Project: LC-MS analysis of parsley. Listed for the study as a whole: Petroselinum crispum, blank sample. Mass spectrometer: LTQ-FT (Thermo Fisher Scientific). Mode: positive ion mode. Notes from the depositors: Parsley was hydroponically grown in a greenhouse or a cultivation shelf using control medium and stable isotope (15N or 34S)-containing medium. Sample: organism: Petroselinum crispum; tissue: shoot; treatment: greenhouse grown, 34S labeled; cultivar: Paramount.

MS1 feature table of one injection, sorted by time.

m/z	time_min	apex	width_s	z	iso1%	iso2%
464.2496	50.17	4.1e4	15	1	23	16
480.4687	50.17	2.5e4	25	-	-	-
538.3593	50.20	3.1e4	21	1	31	-
398.2388	50.20	2.4e4	19	-	-	-
462.2339	50.23	1.0e5	16	1	20	5
474.1611	50.23	2.8e4	14	1	29	-
521.3327	50.26	3.2e4	19	1	28	-
581.6016	50.26	2.9e4	9	-	-	-
607.1666	50.29	5.0e4	13	1	30	22
683.3860	50.32	3.2e4	16	1	41	-
553.1558	50.32	3.1e4	13	1	31	-
526.2393	50.36	2.8e4	19	-	-	-
581.6324	50.36	2.7e4	28	-	-	-
425.0929	50.39	3.0e4	16	-	-	-
526.2005	50.39	2.7e4	12	-	-	-
1169.2646	50.42	9.8e4	26	1	60	18
401.2532	50.42	4.2e4	13	2	32	-
510.2551	50.42	2.3e4	14	-	-	-
436.2180	50.46	5.1e4	13	1	18	-
383.7347	50.46	4.3e4	15	2	40	-
483.1867	50.46	3.9e4	17	1	22	-
480.4665	50.46	3.0e4	9	-	-	-
375.2211	50.46	2.8e4	10	2	24	-
500.2133	50.46	2.5e4	19	1	26	-
581.5925	50.50	5.5e4	11	-	-	-
526.2054	50.50	5.2e4	11	-	-	-
650.0112	50.50	4.8e4	17	-	-	-
480.4487	50.50	3.9e4	9	-	-	-
690.6372	50.50	3.7e4	15	-	-	-
552.5144	50.50	3.6e4	11	-	-	-
736.6796	50.50	3.4e4	13	-	-	-
442.0120	50.50	2.6e4	11	-	-	-
381.0457	50.50	2.5e4	25	-	-	-
526.2233	50.53	4.6e4	19	-	-	-
442.0281	50.53	2.4e4	19	-	-	-
581.6098	50.57	4.8e4	15	-	-	-
650.0334	50.57	4.1e4	15	-	-	-
613.9231	50.57	3.9e4	17	-	-	-
480.4621	50.57	3.8e4	20	-	-	-
690.6596	50.57	3.3e4	15	-	-	-
736.7023	50.57	3.2e4	13	-	-	-
1381.2748	50.57	2.3e4	13	-	-	-
1285.2761	50.60	4.5e4	17	1	72	27
459.2229	50.67	4.7e4	16	1	27	-
594.1826	50.71	3.9e4	18	1	25	-
548.3646	50.74	5.2e4	16	1	29	-
559.1453	50.74	3.8e4	24	1	36	-
534.2185	50.77	3.4e4	11	1	28	-
707.2192	50.77	2.8e4	16	1	43	-
572.2555	50.80	7.8e4	16	1	24	-
423.2663	50.83	5.6e4	14	2	38	-
476.1764	50.83	5.3e4	15	1	20	-
828.4996	50.83	4.8e4	14	1	42	12
405.7478	50.83	2.7e4	15	2	37	-
763.2453	50.83	2.7e4	14	1	38	-
711.1928	50.86	1.0e5	14	1	37	9
565.1194	50.86	2.7e4	18	-	-	-
565.1558	50.86	2.4e4	30	1	33	-
464.2495	50.93	3.2e4	14	1	21	-
462.2337	50.96	7.9e4	22	1	23	-
442.2649	51.03	3.3e4	16	1	13	-
525.1973	51.06	5.0e4	14	-	-	-
581.6029	51.10	3.6e4	36	-	-	-
526.2129	51.10	3.4e4	16	-	-	-
650.0246	51.10	3.0e4	51	-	-	-
613.9132	51.10	2.8e4	36	-	-	-
480.4559	51.10	2.5e4	20	-	-	-
552.5220	51.10	2.3e4	18	-	-	-
454.2651	51.13	2.7e4	15	1	19	-
654.2976	51.17	8.1e4	17	1	31	10
1199.2762	51.17	4.1e4	42	1	61	29
483.1349	51.17	3.5e4	15	1	26	-
526.2195	51.17	3.3e4	33	-	-	-
613.9198	51.17	2.8e4	33	-	-	-
650.0328	51.17	2.8e4	17	-	-	-
690.6609	51.17	2.4e4	33	-	-	-
696.2146	51.20	8.7e4	19	1	34	8
581.6096	51.20	3.5e4	33	-	-	-
445.2794	51.20	3.5e4	15	2	44	-
693.2778	51.24	3.1e4	17	1	35	-
763.2448	51.24	2.6e4	15	1	52	-
818.2148	51.31	1.0e5	17	1	34	12
693.1671	51.31	4.2e4	15	1	31	-
592.3908	51.34	6.5e4	16	1	25	-
596.2557	51.38	5.4e4	18	1	27	-
581.5745	51.38	2.7e4	11	-	-	-
526.1889	51.38	2.5e4	10	-	-	-
649.9925	51.38	2.4e4	14	-	-	-
442.2649	51.41	3.6e4	15	1	20	-
468.2133	51.41	3.1e4	17	1	31	-
552.1319	51.41	2.4e4	26	-	-	-
581.5886	51.53	2.4e4	14	-	-	-
779.2039	51.56	1.0e5	15	1	33	8
593.2084	51.56	8.7e4	15	1	31	7
611.2190	51.56	3.9e4	15	1	26	-
575.1976	51.56	3.0e4	17	1	27	-
557.1867	51.56	2.6e4	17	1	33	-
650.0323	51.56	2.5e4	11	-	-	-
696.2143	51.60	7.6e4	18	1	30	-
851.2611	51.67	3.5e4	15	1	34	9
